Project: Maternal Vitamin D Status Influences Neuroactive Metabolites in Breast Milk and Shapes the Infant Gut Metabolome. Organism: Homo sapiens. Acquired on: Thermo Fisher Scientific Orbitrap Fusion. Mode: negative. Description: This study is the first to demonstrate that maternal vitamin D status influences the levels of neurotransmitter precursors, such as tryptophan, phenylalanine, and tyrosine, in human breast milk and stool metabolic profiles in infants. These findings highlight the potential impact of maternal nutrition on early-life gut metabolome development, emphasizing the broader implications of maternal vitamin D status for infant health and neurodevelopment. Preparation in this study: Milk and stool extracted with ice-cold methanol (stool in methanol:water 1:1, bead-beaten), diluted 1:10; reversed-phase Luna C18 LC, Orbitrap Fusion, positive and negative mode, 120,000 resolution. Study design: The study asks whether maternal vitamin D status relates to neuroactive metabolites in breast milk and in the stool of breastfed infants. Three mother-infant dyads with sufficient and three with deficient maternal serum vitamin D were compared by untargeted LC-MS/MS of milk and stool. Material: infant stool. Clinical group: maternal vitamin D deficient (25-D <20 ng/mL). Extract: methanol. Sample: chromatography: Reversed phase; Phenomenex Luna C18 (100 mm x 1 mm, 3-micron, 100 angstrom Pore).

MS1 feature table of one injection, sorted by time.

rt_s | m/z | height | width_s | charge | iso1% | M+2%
488 | 145.0505 | 3.5e4 | 2 | - | - | -
488 | 115.0400 | 2.4e4 | 3 | - | - | -
489 | 117.0192 | 6.2e4 | 3 | - | - | -
489 | 202.0843 | 1.8e4 | 12 | - | - | -
489 | 354.9992 | 1.6e4 | 23 | 1 | 18 | -
490 | 112.9855 | 3.9e4 | 2 | - | - | -
491 | 117.9286 | 4.5e4 | 6 | - | - | -
491 | 145.0506 | 4.0e4 | 5 | - | - | -
491 | 131.0713 | 2.6e4 | 15 | - | - | -
491 | 202.0715 | 1.9e4 | 6 | - | - | -
492 | 103.0400 | 2.0e4 | 15 | - | - | -
492 | 146.9386 | 7.1e4 | 3 | - | - | -
492 | 144.0666 | 6.2e4 | 10 | - | - | -
493 | 207.9311 | 1.0e5 | 12 | - | - | -
493 | 129.0557 | 1.0e5 | 4 | - | - | -
493 | 308.9940 | 3.3e4 | 23 | - | - | -
494 | 117.0192 | 6.1e4 | 5 | - | - | -
494 | 123.0087 | 1.8e4 | 5 | - | - | -
494 | 121.0294 | 4.4e4 | 5 | - | - | -
495 | 117.9286 | 4.7e4 | 2 | - | - | -
495 | 112.9855 | 4.5e4 | 7 | - | - | -
495 | 118.9985 | 1.6e4 | 25 | - | - | -
496 | 310.0018 | 3.6e4 | 25 | - | - | -
496 | 180.0527 | 2.4e4 | 26 | - | - | -
496 | 129.0557 | 9.7e4 | 4 | - | - | -
496 | 144.0666 | 6.7e4 | 5 | - | - | -
496 | 117.0192 | 5.7e4 | 3 | - | - | -
496 | 121.0294 | 4.6e4 | 3 | - | - | -
496 | 117.9286 | 4.0e4 | 3 | - | - | -
496 | 159.0663 | 1.9e4 | 22 | - | - | -
497 | 115.0400 | 2.8e4 | 8 | - | - | -
498 | 145.0506 | 3.8e4 | 5 | - | - | -
498 | 103.0400 | 1.8e4 | 3 | - | - | -
499 | 207.9311 | 9.3e4 | 4 | 1 | 5 | -
499 | 202.0843 | 1.9e4 | 6 | - | - | -
499 | 203.9367 | 1.6e4 | 95 | - | - | -
500 | 129.0557 | 9.5e4 | 4 | - | - | -
500 | 117.0192 | 6.0e4 | 8 | - | - | -
500 | 145.0506 | 4.1e4 | 4 | - | - | -
500 | 123.9464 | 2.0e4 | 25 | - | - | -
500 | 103.0400 | 1.8e4 | 4 | - | - | -
501 | 202.0715 | 2.0e4 | 6 | - | - | -
504 | 146.9386 | 7.5e4 | 27 | - | - | -
504 | 115.0400 | 2.5e4 | 8 | - | - | -
505 | 207.9312 | 1.0e5 | 12 | - | - | -
505 | 112.9855 | 4.4e4 | 3 | - | - | -
505 | 129.0557 | 9.8e4 | 11 | - | - | -
505 | 145.9307 | 8.7e4 | 3 | - | - | -
505 | 117.9286 | 4.1e4 | 2 | - | - | -
505 | 202.0850 | 1.8e4 | 6 | - | - | -
507 | 145.0506 | 3.7e4 | 5 | - | - | -
507 | 131.0713 | 2.5e4 | 12 | - | - | -
509 | 121.0294 | 4.8e4 | 16 | - | - | -
509 | 115.0400 | 2.7e4 | 5 | - | - | -
509 | 103.0400 | 2.0e4 | 14 | - | - | -
510 | 202.0714 | 1.9e4 | 7 | - | - | -
510 | 112.9855 | 4.6e4 | 10 | - | - | -
510 | 145.0506 | 3.8e4 | 2 | - | - | -
511 | 117.0192 | 5.6e4 | 4 | - | - | -
512 | 202.0844 | 2.0e4 | 6 | - | - | -
514 | 117.0192 | 6.0e4 | 2 | - | - | -
514 | 117.9286 | 4.3e4 | 6 | - | - | -
514 | 145.0506 | 3.7e4 | 5 | - | - | -
514 | 123.0087 | 2.1e4 | 34 | - | - | -
515 | 131.0713 | 2.3e4 | 17 | - | - | -
517 | 121.0294 | 4.7e4 | 6 | - | - | -
517 | 145.0506 | 3.8e4 | 4 | - | - | -
517 | 117.9286 | 3.8e4 | 6 | - | - | -
518 | 144.0666 | 6.3e4 | 10 | - | - | -
518 | 202.0709 | 1.7e4 | 5 | - | - | -
518 | 112.9855 | 4.1e4 | 2 | - | - | -
518 | 115.0400 | 2.7e4 | 12 | - | - | -
518 | 122.0247 | 1.5e4 | 169 | - | - | -
519 | 159.0663 | 2.0e4 | 40 | - | - | -
520 | 117.0192 | 5.9e4 | 6 | - | - | -
520 | 145.9308 | 8.8e4 | 24 | - | - | -
521 | 123.9464 | 1.9e4 | 17 | - | - | -
521 | 117.0192 | 6.2e4 | 3 | - | - | -
522 | 129.0557 | 9.7e4 | 6 | 1 | 8 | -
522 | 207.9312 | 1.0e5 | 15 | - | - | -
522 | 144.0666 | 6.5e4 | 3 | - | - | -
523 | 117.9286 | 3.6e4 | 4 | - | - | -
524 | 121.0294 | 4.2e4 | 5 | - | - | -
524 | 115.0400 | 2.5e4 | 12 | - | - | -
525 | 143.0713 | 1.7e4 | 8 | - | - | -
525 | 112.9855 | 4.1e4 | 5 | - | - | -
526 | 202.0714 | 1.8e4 | 11 | - | - | -
528 | 144.0666 | 6.3e4 | 9 | - | - | -
528 | 112.9855 | 4.5e4 | 5 | - | - | -
528 | 102.9487 | 1.8e4 | 39 | - | - | -
529 | 117.0192 | 5.6e4 | 8 | - | - | -
530 | 121.0294 | 4.6e4 | 5 | - | - | -
530 | 145.0506 | 3.7e4 | 9 | - | - | -
530 | 169.9927 | 2.2e4 | 54 | - | - | -
530 | 181.0367 | 2.2e4 | 9 | - | - | -
531 | 129.0557 | 9.6e4 | 4 | - | - | -
531 | 192.9288 | 1.7e4 | 20 | - | - | -
532 | 118.9925 | 1.8e4 | 259 | - | - | -
532 | 100.0039 | 1.6e4 | 26 | - | - | -
532 | 118.9985 | 1.6e4 | 26 | - | - | -
